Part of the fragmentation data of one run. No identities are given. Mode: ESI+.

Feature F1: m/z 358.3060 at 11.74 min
102.9320:44.77%
163.0579:38.81%
175.0680:95.54%
177.1537:37.32%
234.2386:77.61%
257.1330:37.32%
271.1667:38.81%
280.1348:100.00%
287.1750:37.32%
307.2385:46.29%

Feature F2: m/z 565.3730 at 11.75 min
127.1076:39.97%
144.0765:30.61%
313.2797:40.83%
375.0446:50.17%
395.2306:71.91%
395.2491:57.40%
396.2568:43.40%
441.8236:33.18%
442.8274:24.66%
565.3738:100.00%

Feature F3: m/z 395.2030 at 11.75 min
124.9368:100.00%
124.9459:98.37%
255.0838:83.80%
271.0885:64.57%
283.1071:97.34%
291.8363:49.67%
295.8958:32.78%
297.1967:31.79%
349.1761:38.76%
355.2184:32.78%

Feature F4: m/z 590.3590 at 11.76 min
112.1111:40.29%
310.3397:38.82%
351.2566:80.57%
371.1683:40.29%
434.2683:38.82%
532.1935:100.00%
554.3624:56.72%
554.8738:40.29%
555.3647:62.71%
578.3544:53.73%

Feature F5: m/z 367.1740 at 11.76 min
135.0840:55.20%
174.1030:82.09%
189.1502:95.51%
192.1108:100.00%
265.1118:46.25%
281.1152:61.17%
285.1057:47.75%
327.2392:64.18%
349.1933:61.17%
350.2071:65.66%

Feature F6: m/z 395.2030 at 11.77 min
89.0599:42.65%
124.9377:100.00%
149.1334:39.54%
171.1166:37.47%
255.0762:66.29%
283.1093:44.75%
302.0333:76.97%
325.2735:58.25%
354.2885:44.75%
355.2962:61.40%

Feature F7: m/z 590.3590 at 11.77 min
175.1328:50.98%
253.8157:100.00%
290.8891:58.80%
419.2141:70.55%
450.6644:66.67%
461.3171:58.80%
468.2647:52.95%
554.3470:56.84%
554.8666:85.88%
561.3644:84.32%

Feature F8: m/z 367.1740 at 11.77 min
71.0920:70.74%
107.0836:68.30%
124.0427:68.30%
165.0697:82.89%
195.0700:82.89%
239.0879:82.89%
261.1884:87.78%
326.3149:68.30%
335.1825:73.18%
336.2019:100.00%

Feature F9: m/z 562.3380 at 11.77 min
269.2587:95.22%
278.1786:52.36%
279.0936:47.61%
289.9842:47.61%
290.9333:50.00%
294.1852:100.00%
345.2911:76.16%
449.3001:61.87%
522.2581:57.14%
532.0768:57.14%

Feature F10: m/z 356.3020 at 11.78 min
125.1012:68.88%
128.0576:73.34%
134.1054:68.88%
151.1564:64.46%
157.1102:93.37%
165.0322:62.24%
176.1396:100.00%
201.1196:59.99%
217.1160:71.13%
275.1122:55.57%

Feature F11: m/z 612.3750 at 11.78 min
133.0845:79.05%
222.8765:53.48%
308.2195:58.16%
409.4990:48.83%
440.2617:100.00%
454.1962:55.82%
485.2864:48.83%
545.3340:55.82%
567.2011:74.43%
571.2819:74.43%

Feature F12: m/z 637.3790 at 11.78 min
117.0566:61.90%
259.2020:61.90%
307.2106:76.21%
340.2374:69.05%
389.2133:57.13%
395.2436:54.77%
410.3490:57.13%
411.1991:66.67%
441.0302:73.82%
538.2195:100.00%

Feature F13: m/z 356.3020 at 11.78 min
93.0720:100.00%
187.0978:50.00%
198.0658:48.00%
215.0812:43.99%
250.8179:50.00%
254.1630:76.01%
256.1750:48.00%
257.1355:45.99%
338.2527:48.00%
339.2244:48.00%

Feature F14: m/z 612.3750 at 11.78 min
157.1285:44.99%
239.7950:44.99%
268.3093:54.99%
312.2706:98.35%
327.1662:40.00%
395.2443:100.00%
406.2437:40.00%
411.2031:46.66%
458.2319:48.33%
572.3847:71.68%

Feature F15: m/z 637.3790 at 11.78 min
102.0698:10.73%
126.9706:8.64%
141.0758:8.94%
173.1285:9.24%
491.3315:9.24%
571.1011:14.61%
593.4117:10.13%
601.2267:9.84%
602.4844:18.19%
637.3867:100.00%

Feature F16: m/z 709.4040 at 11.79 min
157.1029:0.94%
311.3039:1.09%
481.0128:0.94%
493.2797:8.17%
493.3019:3.74%
493.3195:1.35%
527.7466:3.04%
664.2427:1.09%
664.4598:1.09%
709.4138:100.00%

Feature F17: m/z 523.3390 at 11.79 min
171.0945:14.96%
211.0882:44.07%
211.0976:100.00%
223.1630:16.62%
252.2003:31.58%
335.2555:29.36%
336.3387:15.51%
371.1393:16.62%
438.2350:31.58%
514.6712:21.05%

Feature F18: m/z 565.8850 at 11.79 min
131.0852:36.04%
207.1458:44.14%
282.2886:36.04%
287.1216:44.14%
291.1868:43.24%
313.2066:37.84%
396.8955:100.00%
407.3260:30.64%
442.8035:33.33%
444.0747:30.64%

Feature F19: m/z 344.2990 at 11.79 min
88.0240:16.96%
161.1267:6.41%
216.1808:13.70%
222.1134:4.81%
231.1238:4.63%
250.1799:7.30%
272.2009:4.63%
285.1798:11.75%
330.1589:7.12%
344.2952:100.00%

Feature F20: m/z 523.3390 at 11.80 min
211.0901:93.81%
211.0998:100.00%
258.2818:34.89%
268.2995:45.72%
268.3176:46.51%
313.2993:31.80%
314.2890:29.46%
390.3409:31.01%
396.2400:42.57%
452.4214:37.20%

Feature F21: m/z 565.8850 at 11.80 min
203.1851:54.27%
251.0893:100.00%
395.1909:52.56%
395.2222:74.81%
426.2811:55.92%
443.8028:64.41%
449.3961:74.60%
487.3675:54.27%
489.3356:45.76%
523.4370:50.85%

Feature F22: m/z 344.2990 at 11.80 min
117.0625:4.75%
140.1424:4.53%
164.9069:5.39%
169.0689:4.53%
205.1178:4.53%
216.9791:5.61%
269.1266:4.75%
287.1800:4.96%
328.2213:5.18%
344.2953:100.00%

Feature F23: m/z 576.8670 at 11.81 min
195.1134:49.20%
226.2202:84.12%
277.2181:42.86%
361.2763:57.14%
365.1823:44.43%
380.2463:69.83%
387.1944:100.00%
433.2114:36.49%
483.4256:61.89%
559.3758:36.49%

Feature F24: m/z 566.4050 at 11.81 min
189.1194:62.51%
226.1218:82.47%
287.2065:59.98%
290.1763:64.99%
301.0814:57.50%
396.2291:64.99%
485.8160:82.47%
503.4644:57.50%
525.3148:54.99%
566.4022:100.00%

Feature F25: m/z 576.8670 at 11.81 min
131.0745:57.69%
239.0890:50.00%
251.1875:63.44%
295.3627:55.75%
304.8917:59.59%
406.3089:94.18%
419.2847:100.00%
446.2741:63.44%
536.2954:51.91%
554.8758:82.69%

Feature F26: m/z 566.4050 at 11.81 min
222.1563:37.35%
281.8522:38.57%
397.2397:46.99%
406.0922:33.75%
408.8795:55.42%
442.7993:40.98%
443.8076:89.17%
458.3401:100.00%
543.6829:33.75%
566.4081:48.21%

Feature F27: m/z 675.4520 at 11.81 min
231.1012:8.06%
231.1694:13.65%
238.1862:10.86%
344.9262:8.06%
356.7891:10.86%
398.9530:11.48%
469.1099:8.37%
501.0735:8.37%
577.3680:10.24%
675.4521:100.00%

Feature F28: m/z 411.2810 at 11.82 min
171.0049:79.95%
185.1304:97.49%
242.2041:62.47%
253.1597:69.95%
283.2903:84.98%
371.1821:84.98%
371.2338:94.98%
371.2949:89.95%
393.3944:82.47%
394.3433:100.00%

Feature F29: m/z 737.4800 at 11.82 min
175.1360:1.79%
204.1490:1.79%
277.1416:2.69%
366.2032:1.88%
499.2081:4.65%
514.1688:2.69%
552.2027:1.79%
656.3483:2.28%
724.6728:2.45%
737.4870:100.00%

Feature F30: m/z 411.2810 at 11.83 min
140.0643:60.37%
184.8845:90.59%
226.9244:66.04%
243.1349:58.50%
269.2304:62.27%
307.1331:60.37%
367.3220:52.83%
371.2314:69.78%
371.2587:100.00%
371.2786:52.83%

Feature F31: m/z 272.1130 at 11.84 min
97.1155:13.23%
133.0984:21.24%
149.0702:13.23%
230.1400:29.61%
231.1159:10.10%
256.1140:9.40%
257.0730:11.43%
257.1133:36.40%
257.1294:100.00%
258.1288:10.77%

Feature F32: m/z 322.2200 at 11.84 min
71.0852:37.51%
124.0547:60.58%
162.0891:38.95%
193.1219:40.37%
211.1596:87.98%
240.1488:41.81%
265.1449:41.81%
282.1262:53.36%
295.1251:40.37%
322.2174:100.00%

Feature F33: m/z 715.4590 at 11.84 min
159.1191:54.69%
173.1169:81.28%
367.1990:45.31%
472.7156:64.06%
547.3760:79.67%
601.0082:70.33%
672.4838:67.17%
688.2975:100.00%
695.0883:79.67%
698.4724:50.00%

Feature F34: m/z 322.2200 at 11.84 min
98.9674:43.69%
184.1142:27.41%
207.1498:36.29%
225.0954:31.11%
235.1010:28.88%
235.1305:38.51%
250.1581:25.18%
254.0505:42.23%
281.0602:64.44%
322.2192:100.00%

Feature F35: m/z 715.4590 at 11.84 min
64.9787:8.13%
133.0875:19.17%
155.0244:6.69%
361.1768:6.97%
367.1952:7.26%
609.9778:7.26%
617.1065:9.88%
679.9584:27.31%
680.3691:6.69%
715.4580:100.00%

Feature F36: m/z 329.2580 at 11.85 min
105.0412:57.16%
188.0648:61.92%
196.0943:66.65%
217.1238:61.92%
239.1575:54.76%
241.1663:66.65%
272.1602:66.65%
286.2560:95.27%
303.0189:59.52%
329.2619:100.00%

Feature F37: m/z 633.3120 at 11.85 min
301.9973:36.92%
361.0631:36.92%
393.1565:100.00%
409.1804:40.01%
444.1808:38.45%
507.8714:40.01%
521.2320:67.71%
531.1017:50.77%
581.0422:38.45%
612.8869:55.39%

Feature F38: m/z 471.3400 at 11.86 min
188.9227:39.33%
208.8857:37.70%
217.0438:62.28%
217.8947:39.33%
227.1757:39.33%
373.2267:44.25%
389.2175:39.33%
431.1979:60.67%
431.2415:73.78%
431.2629:100.00%

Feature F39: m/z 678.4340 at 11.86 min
128.9535:41.77%
226.1700:34.32%
244.0625:38.80%
333.2150:52.22%
367.1916:32.83%
396.7104:35.81%
412.1986:32.83%
419.1638:49.23%
553.4575:38.80%
662.3996:100.00%

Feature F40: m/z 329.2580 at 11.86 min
102.9715:50.00%
109.1025:47.83%
123.1157:89.18%
147.0910:54.39%
151.0724:67.42%
169.0994:63.08%
244.2071:100.00%
285.2548:89.18%
289.1564:89.18%
314.2052:54.39%

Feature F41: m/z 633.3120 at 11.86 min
126.8728:47.56%
197.0813:32.91%
295.2017:41.44%
395.2361:34.13%
427.1391:40.22%
502.2249:41.44%
516.9047:34.13%
559.3668:37.79%
573.3718:100.00%
598.5710:47.56%

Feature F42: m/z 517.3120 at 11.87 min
147.0647:66.23%
265.0294:25.14%
281.0439:31.01%
281.0544:100.00%
287.1616:27.19%
313.2852:52.88%
326.9626:25.14%
341.0319:20.53%
415.0432:39.53%
487.3245:24.65%

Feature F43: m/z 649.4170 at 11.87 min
176.1400:100.00%
240.9862:82.37%
337.2058:66.20%
409.2783:86.80%
448.2101:45.59%
554.8918:57.38%
556.9100:39.72%
586.8133:47.08%
604.3380:55.87%
621.3457:57.38%

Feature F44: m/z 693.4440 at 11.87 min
89.0590:2.30%
173.0300:2.12%
238.9881:2.30%
290.0011:3.41%
294.8088:2.58%
395.2383:3.13%
398.2235:6.72%
427.4044:2.76%
448.2372:2.85%
693.4524:100.00%

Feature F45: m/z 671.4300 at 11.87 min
87.0450:5.33%
133.0912:4.87%
173.1161:2.61%
205.1377:2.95%
251.1585:2.27%
318.9779:2.15%
635.3774:3.29%
654.2426:2.27%
654.3887:2.83%
671.4380:100.00%

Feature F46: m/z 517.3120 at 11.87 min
147.0643:61.47%
167.1257:11.86%
281.0542:100.00%
323.2165:11.86%
326.9686:22.04%
364.3315:21.93%
387.2445:20.50%
399.0037:12.23%
455.2425:12.23%
476.2998:12.94%

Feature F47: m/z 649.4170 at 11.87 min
91.0508:20.86%
244.2068:20.86%
301.0907:18.26%
312.1358:28.69%
385.1640:18.26%
409.2643:21.74%
411.2112:21.74%
525.2188:40.00%
562.1430:100.00%
564.0331:35.65%

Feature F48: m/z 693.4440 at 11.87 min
59.0478:48.44%
103.0748:37.50%
421.3755:37.50%
463.1667:57.82%
477.1636:48.44%
518.3606:100.00%
522.3136:54.69%
576.7114:39.08%
611.1780:39.08%
685.4198:51.56%

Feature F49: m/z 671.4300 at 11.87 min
133.0952:62.49%
237.1856:50.00%
367.2053:52.08%
368.1880:74.95%
388.9986:47.89%
395.0829:50.00%
558.0657:56.23%
614.2835:54.15%
632.2876:100.00%
637.4442:60.42%

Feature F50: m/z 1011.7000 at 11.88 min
282.9880:69.47%
473.0848:72.22%
506.3995:77.78%
516.0085:69.47%
635.0950:66.67%
695.7672:91.70%
696.4465:72.22%
911.8820:69.47%
966.0657:100.00%
993.5678:69.47%

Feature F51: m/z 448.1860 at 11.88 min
139.0991:4.98%
142.9385:29.13%
142.9500:4.98%
210.1290:13.59%
350.3048:14.04%
360.3422:11.93%
366.1846:6.64%
367.1912:100.00%
392.2072:4.98%
414.3180:6.64%

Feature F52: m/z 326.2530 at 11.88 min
98.9638:30.28%
202.1238:20.55%
250.9694:37.01%
252.9486:28.12%
252.9612:42.16%
267.0003:91.61%
267.9965:25.95%
268.9819:100.00%
285.1064:27.04%
285.2987:24.87%

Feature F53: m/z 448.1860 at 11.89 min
142.9336:5.15%
142.9451:10.38%
350.3055:20.40%
367.1915:100.00%
407.2346:7.37%
407.2470:5.61%

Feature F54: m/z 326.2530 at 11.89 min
95.0862:38.72%
100.9656:44.37%
129.0701:45.97%
151.1483:41.94%
204.0992:37.09%
266.9925:100.00%
267.0087:61.56%
270.1921:57.25%
275.2773:43.56%
286.3021:33.06%

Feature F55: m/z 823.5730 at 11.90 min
479.2629:3.89%
526.1295:2.22%
577.2239:2.13%
579.1921:2.22%
596.3797:2.04%
624.5229:2.22%
641.7800:4.07%
738.8885:2.31%
739.4275:3.43%
823.5712:100.00%

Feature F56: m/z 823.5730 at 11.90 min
193.1377:3.11%
319.1300:1.59%
480.2326:4.86%
502.2233:3.11%
537.1157:2.20%
541.2775:1.90%
570.8738:4.48%
697.0332:7.66%
729.0070:2.73%
823.5740:100.00%

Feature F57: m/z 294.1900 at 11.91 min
67.0562:33.63%
137.0327:27.65%
157.1063:35.93%
182.0970:33.63%
195.1054:26.49%
196.1133:66.34%
223.1443:100.00%
252.1844:46.54%
279.0957:34.09%
294.1872:82.27%

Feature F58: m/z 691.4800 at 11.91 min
115.0784:64.30%
273.7644:66.65%
303.0322:76.18%
313.1042:52.39%
361.2148:57.13%
379.6943:80.96%
520.6266:100.00%
551.5179:95.22%
635.8210:69.04%
676.4771:57.13%

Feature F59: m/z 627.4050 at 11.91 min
247.1248:100.00%
266.1931:41.86%
284.2751:36.06%
383.2059:29.07%
425.1597:30.24%
430.2010:31.41%
456.3441:32.56%
539.2059:38.40%
592.3868:31.41%
606.2594:26.75%

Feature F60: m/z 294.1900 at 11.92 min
77.0432:34.23%
134.0730:41.61%
168.0810:36.83%
182.1002:33.55%
196.1148:47.63%
223.1370:82.31%
237.1443:46.98%
258.2065:100.00%
279.0943:50.99%
294.1933:71.11%

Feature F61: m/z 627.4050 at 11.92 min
133.0876:56.81%
176.1473:38.29%
180.0880:29.64%
198.0557:32.09%
415.2597:44.47%
450.2354:40.74%
506.2246:34.57%
554.3973:81.48%
575.3989:100.00%
600.2241:33.34%

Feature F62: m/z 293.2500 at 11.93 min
81.0722:65.58%
93.0739:78.43%
109.1054:68.37%
121.1041:92.90%
123.0885:56.37%
133.1095:95.73%
196.1098:65.99%
208.1146:100.00%
224.1443:55.17%
278.0791:71.95%

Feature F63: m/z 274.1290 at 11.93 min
70.0633:5.16%
79.0557:8.65%
107.0861:5.58%
109.1047:5.72%
117.0738:5.72%
121.1052:18.56%
135.1156:12.55%
256.2724:8.93%
259.1387:100.00%
260.1360:19.39%

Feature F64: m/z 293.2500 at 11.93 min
81.0721:56.74%
107.0839:35.83%
109.1007:48.39%
111.1168:43.61%
208.1087:37.04%
222.1292:38.82%
251.1713:66.30%
264.0885:49.57%
277.0873:52.56%
278.0910:100.00%

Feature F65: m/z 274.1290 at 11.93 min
93.0720:13.88%
95.0854:4.78%
107.0897:8.98%
121.1073:4.90%
135.1205:7.20%
259.1383:100.00%
260.1361:6.53%

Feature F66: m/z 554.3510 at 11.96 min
83.0871:22.14%
85.1047:18.45%
89.0614:38.34%
133.0845:100.00%
177.1142:61.04%
239.1438:21.68%
283.1851:25.37%
299.2991:17.53%
355.0719:27.21%
537.4308:18.45%

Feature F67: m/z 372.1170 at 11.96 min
109.0720:4.15%
121.0662:9.09%
149.0954:21.46%
260.0210:40.60%
261.0283:5.47%
316.0832:100.00%
317.0867:17.75%

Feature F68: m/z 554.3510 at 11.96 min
117.0867:14.22%
133.0844:100.00%
133.0963:45.13%
299.2920:19.33%
319.2322:16.78%
322.2226:13.50%
327.1991:26.63%
513.2926:13.13%
519.3564:14.22%
537.4311:21.45%

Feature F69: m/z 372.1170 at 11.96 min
121.0624:4.39%
149.0956:14.86%
260.0213:58.30%
316.0833:100.00%
317.0835:5.78%

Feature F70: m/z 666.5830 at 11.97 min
115.0803:9.45%
185.1164:8.88%
274.2972:9.16%
283.2660:100.00%
284.2722:33.21%
295.2633:11.74%
309.2738:88.92%
309.2899:76.59%
401.9910:8.02%
521.2891:10.88%

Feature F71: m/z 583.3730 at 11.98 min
57.0361:8.86%
169.0884:8.86%
353.2266:25.59%
367.1946:13.77%
371.2352:11.81%
412.4053:8.53%
419.4476:12.79%
460.1699:100.00%
461.1665:25.25%
462.1623:16.40%

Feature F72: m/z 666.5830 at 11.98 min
111.1263:7.01%
191.1779:7.19%
283.2645:100.00%
284.2667:30.62%
309.2782:72.70%
310.2827:15.31%
310.2918:8.92%
311.3043:6.55%
389.2504:8.30%
389.2661:7.92%

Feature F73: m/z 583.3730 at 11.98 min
59.0530:14.49%
117.0920:12.84%
133.0953:14.49%
367.1844:22.08%
368.1869:15.32%
448.2115:17.40%
460.1698:100.00%
462.1580:33.13%
553.3871:23.60%
554.3895:13.25%

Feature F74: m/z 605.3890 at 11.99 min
337.1402:88.67%
353.2241:62.27%
379.9711:60.39%
383.1665:67.93%
448.2151:79.26%
489.3166:100.00%
490.2440:81.13%
525.3110:56.60%
571.0686:71.68%
585.7205:67.93%

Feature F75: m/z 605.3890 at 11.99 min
108.0697:45.31%
133.0951:100.00%
334.1694:45.31%
367.1932:91.92%
387.2717:50.00%
391.1946:46.89%
404.2439:65.64%
516.9630:45.31%
518.5676:51.58%
588.5173:89.09%

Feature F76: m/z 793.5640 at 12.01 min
368.1852:2.04%
369.1913:1.29%
391.7812:1.73%
448.2154:5.85%
449.1918:1.85%
449.2057:1.52%
450.2172:1.88%
593.1543:2.68%
680.4523:1.24%
793.5653:100.00%

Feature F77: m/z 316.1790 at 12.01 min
93.0721:38.35%
127.0192:36.99%
134.0942:100.00%
149.1045:43.85%
164.9267:35.61%
169.1063:42.47%
191.0876:38.35%
219.1238:52.03%
237.1595:45.20%
276.1973:45.20%

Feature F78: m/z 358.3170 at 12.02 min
71.0921:47.94%
81.0701:61.66%
243.1313:49.33%
245.1438:49.33%
258.8994:87.67%
272.2342:52.06%
299.1961:100.00%
329.2321:41.11%
341.2912:49.33%
342.2457:49.33%

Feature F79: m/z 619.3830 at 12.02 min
71.0899:100.00%
106.9527:84.78%
193.0496:84.78%
198.8638:52.17%
367.2023:84.78%
375.2004:56.53%
441.7869:78.28%
505.3835:69.55%
562.3507:73.89%
583.3350:54.36%

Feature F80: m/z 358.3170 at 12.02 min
83.0853:40.32%
120.9719:68.69%
161.0389:41.81%
175.0688:100.00%
219.0676:67.18%
235.1008:50.75%
246.2295:58.21%
270.1046:43.29%
318.1912:88.10%
342.2379:59.72%

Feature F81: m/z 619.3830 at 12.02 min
137.0921:70.34%
353.2878:43.75%
383.1684:45.34%
447.4625:68.79%
474.4492:100.00%
554.6544:43.75%
575.3804:42.20%
582.3818:81.29%
583.3770:43.75%
609.0394:45.34%

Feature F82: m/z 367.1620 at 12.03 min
122.0676:15.56%
142.9412:100.00%
238.0688:19.76%
243.1201:18.57%
252.0671:16.77%
252.1822:23.35%
280.1387:66.46%
284.2066:16.77%
299.0558:16.16%
327.1965:25.76%

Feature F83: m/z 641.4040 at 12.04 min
193.2069:30.51%
362.0996:100.00%
410.2375:47.34%
502.4206:31.58%
512.4893:46.30%
525.3369:42.09%
597.4518:49.46%
601.2841:46.30%
606.4103:31.58%
625.2255:29.46%

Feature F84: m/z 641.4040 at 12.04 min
103.0400:2.81%
153.0965:3.51%
165.0860:2.93%
487.2773:3.16%
496.0771:3.51%
527.2633:3.51%
623.3890:3.98%
623.6217:2.93%
630.2303:3.98%
641.4113:100.00%

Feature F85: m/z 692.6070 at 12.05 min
309.2798:100.00%
310.2934:15.71%
326.2958:15.37%
330.2302:14.32%
383.2191:18.86%
400.1650:18.16%
551.4945:14.67%
555.4196:20.25%
574.0487:20.96%
603.9647:25.15%

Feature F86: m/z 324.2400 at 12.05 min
149.0558:6.69%
158.0968:5.87%
185.1228:5.87%
211.0590:9.12%
211.1447:15.60%
213.1581:7.70%
266.1866:7.50%
283.2647:8.51%
283.2824:8.51%
284.2966:100.00%

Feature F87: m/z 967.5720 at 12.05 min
552.7390:2.08%
566.1240:1.53%
590.4204:1.35%
613.9644:1.65%
623.3806:1.53%
732.5511:1.41%
838.3917:1.65%
886.3725:3.98%
933.2500:1.59%
967.5644:100.00%

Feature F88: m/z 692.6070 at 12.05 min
291.2859:9.43%
308.2967:13.98%
309.2762:100.00%
309.2938:21.93%
310.2847:62.75%
355.1429:11.38%
402.8253:11.06%
551.5210:18.87%
618.4344:9.75%
674.6617:17.88%

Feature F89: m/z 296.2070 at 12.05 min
93.0346:33.05%
142.0905:38.14%
159.1201:100.00%
170.1001:50.00%
185.1313:38.99%
197.1187:28.82%
210.1310:91.54%
212.1213:34.76%
239.1610:52.26%
282.1129:33.90%

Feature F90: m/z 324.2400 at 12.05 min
114.1375:12.82%
166.9826:11.65%
170.1061:20.19%
184.2079:13.21%
196.1161:14.37%
238.1331:14.76%
239.1366:19.41%
283.2660:82.73%
284.2725:12.82%
284.2979:100.00%

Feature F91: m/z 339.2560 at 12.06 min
69.0734:90.60%
93.0728:45.30%
123.0288:54.75%
141.0943:58.51%
148.1397:86.80%
195.1178:77.35%
221.1084:54.75%
238.1516:45.30%
240.0866:100.00%
315.1175:69.83%

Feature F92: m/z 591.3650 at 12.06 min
117.0882:100.00%
135.0785:30.67%
224.1453:42.68%
234.1881:45.34%
259.1077:60.03%
448.2107:29.33%
484.3659:32.02%
508.4133:29.33%
532.8488:32.02%
573.4476:53.34%

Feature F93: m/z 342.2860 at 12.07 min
160.0912:21.42%
162.0950:48.03%
173.1355:18.46%
189.1316:24.38%
199.8686:19.20%
218.1672:89.36%
299.1613:28.81%
301.0707:52.61%
302.0792:19.20%
342.2864:100.00%

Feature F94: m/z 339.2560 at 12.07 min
91.0598:100.00%
141.9913:47.37%
176.0824:44.74%
258.1924:86.84%
273.1313:55.26%
283.1811:47.37%
298.3159:59.21%
312.2705:43.42%
321.2419:75.03%
322.2434:56.58%

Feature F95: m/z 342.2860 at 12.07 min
83.0865:16.86%
184.0683:17.45%
198.1307:16.28%
215.0005:17.45%
218.1578:92.48%
226.0833:27.34%
260.1746:21.52%
298.9054:22.68%
301.0727:100.00%
326.3505:16.86%

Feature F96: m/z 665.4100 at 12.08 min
117.0914:72.72%
140.0742:72.72%
191.0744:90.86%
241.0019:75.76%
307.1962:90.86%
318.8833:81.79%
345.2148:66.63%
351.6989:78.75%
477.3095:72.72%
663.2146:100.00%

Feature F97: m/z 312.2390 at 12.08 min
81.0184:57.49%
170.0965:64.98%
174.0937:82.49%
201.1424:72.52%
209.0369:69.99%
214.1199:67.51%
226.0782:100.00%
255.1021:59.99%
278.2712:67.51%
283.2060:59.99%

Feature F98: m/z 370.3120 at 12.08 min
81.0708:15.58%
161.0903:17.53%
163.1544:17.53%
179.1100:30.52%
215.0974:43.48%
227.0760:20.12%
231.1203:18.83%
239.1526:27.26%
328.1792:15.58%
370.3097:100.00%

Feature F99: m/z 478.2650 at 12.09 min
156.0517:40.25%
156.0567:95.91%
183.0776:20.69%
205.0357:39.41%
206.0471:20.69%
318.1624:100.00%
367.1337:88.89%
367.1676:22.67%
397.1042:35.95%
443.3185:20.20%

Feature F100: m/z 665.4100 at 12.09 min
183.0580:2.91%
218.0941:3.34%
426.2400:1.74%
431.2154:1.82%
443.3250:2.18%
444.0361:2.62%
474.9125:1.82%
505.3462:4.79%
626.3008:1.67%
665.4188:100.00%

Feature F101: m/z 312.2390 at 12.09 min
81.0743:69.44%
139.0331:66.67%
185.1212:83.30%
231.1184:63.89%
241.1848:66.67%
250.0787:80.53%
254.1437:69.44%
255.2045:66.67%
271.1688:66.67%
277.1942:100.00%

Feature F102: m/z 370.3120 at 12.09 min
95.0898:34.70%
100.0487:29.74%
111.0839:33.70%
123.0430:25.77%
151.0804:27.75%
176.1099:56.48%
243.1219:33.70%
245.1173:26.76%
321.2100:29.74%
370.3132:100.00%

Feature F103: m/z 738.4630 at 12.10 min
310.1428:6.69%
353.2199:5.22%
387.2904:8.98%
427.3128:4.39%
442.2742:4.60%
571.7245:5.02%
589.3508:5.64%
675.3672:4.39%
694.3065:4.81%
738.4583:100.00%

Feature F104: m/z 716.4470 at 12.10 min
133.0799:47.99%
173.1228:65.97%
223.1599:50.00%
228.1620:55.98%
539.6096:89.96%
549.9644:47.99%
591.9654:46.00%
639.2416:100.00%
670.1922:69.99%
690.3438:55.98%

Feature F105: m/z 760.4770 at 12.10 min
59.0507:2.76%
166.0907:3.35%
321.1619:1.89%
569.9696:2.04%
618.4327:3.05%
630.3685:2.26%
645.4209:1.96%
661.5264:2.18%
669.4549:2.55%
760.4879:100.00%

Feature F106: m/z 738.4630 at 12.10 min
337.2390:2.13%
341.1683:1.76%
399.1884:0.98%
409.7689:1.64%
496.8434:1.19%
510.3618:0.98%
583.8996:1.84%
585.5139:1.23%
675.4717:1.02%
738.4731:100.00%

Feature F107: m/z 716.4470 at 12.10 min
197.0155:32.38%
254.8269:100.00%
301.0719:39.44%
447.1990:28.17%
503.8218:38.03%
505.3134:35.20%
513.6820:28.17%
515.3270:29.59%
602.4764:35.20%
655.2573:56.33%

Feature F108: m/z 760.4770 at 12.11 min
75.0475:1.72%
276.9014:4.66%
283.0480:1.79%
345.1659:1.86%
396.2612:2.80%
448.2329:3.01%
569.1005:1.72%
593.2996:2.01%
595.3566:3.37%
760.4848:100.00%

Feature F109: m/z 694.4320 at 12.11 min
175.1348:48.90%
271.0936:48.90%
292.2900:73.37%
357.1252:55.56%
460.1675:51.12%
474.7530:48.90%
521.1721:68.88%
583.3904:100.00%
654.3411:75.56%
676.6304:55.56%

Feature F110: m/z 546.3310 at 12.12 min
117.0915:52.46%
227.1282:50.80%
245.0699:47.54%
271.2162:40.98%
325.3727:40.98%
337.2849:47.54%
406.1232:45.90%
446.3326:45.90%
464.1969:100.00%
473.3171:49.17%

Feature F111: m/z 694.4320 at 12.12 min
174.1261:49.28%
301.1298:66.65%
378.6596:84.04%
419.4857:75.34%
480.0116:43.48%
502.9866:79.69%
554.3523:49.28%
554.9341:56.52%
671.9316:100.00%
689.9841:43.48%

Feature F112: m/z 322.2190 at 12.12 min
105.0704:30.88%
143.0093:33.61%
185.0991:62.64%
191.0373:36.32%
199.1118:32.69%
223.1120:34.52%
238.1565:40.89%
279.2078:58.14%
304.2158:48.14%
322.2202:100.00%

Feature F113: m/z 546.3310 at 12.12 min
142.9671:32.89%
177.1008:90.78%
304.1052:31.57%
383.0043:100.00%
436.0143:35.52%
448.2123:76.02%
454.2780:47.37%
489.2500:36.83%
518.4280:34.20%
529.4744:40.80%

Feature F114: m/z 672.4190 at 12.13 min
87.0454:57.14%
246.1675:48.21%
309.1949:51.79%
461.9507:60.71%
528.7229:100.00%
636.3231:57.14%
664.7207:58.93%

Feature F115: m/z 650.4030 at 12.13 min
133.0871:45.60%
248.2459:59.66%
261.1335:84.20%
277.0129:63.14%
439.3210:66.67%
463.2633:45.60%
536.6537:82.46%
559.5153:47.39%
569.3122:100.00%
635.0503:84.20%

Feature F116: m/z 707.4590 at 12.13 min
89.0633:5.38%
222.1554:3.84%
223.1538:3.73%
284.1358:4.50%
437.1813:4.17%
506.1640:5.82%
506.1780:5.49%
679.2594:4.72%
685.1193:4.17%
707.4680:100.00%

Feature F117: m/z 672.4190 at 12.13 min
256.8308:91.09%
335.3031:75.54%
445.9521:100.00%
453.0919:82.23%
508.5098:77.77%
565.4625:88.86%

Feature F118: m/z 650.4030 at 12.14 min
237.1606:66.67%
395.2276:57.75%
448.2239:62.21%
507.3667:100.00%
527.1246:64.42%
584.1923:91.08%
621.9926:71.08%
629.5140:64.42%

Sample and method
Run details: run type: blank
Project: CoverCrop RootExudates LCMS/MS DDA
Accession: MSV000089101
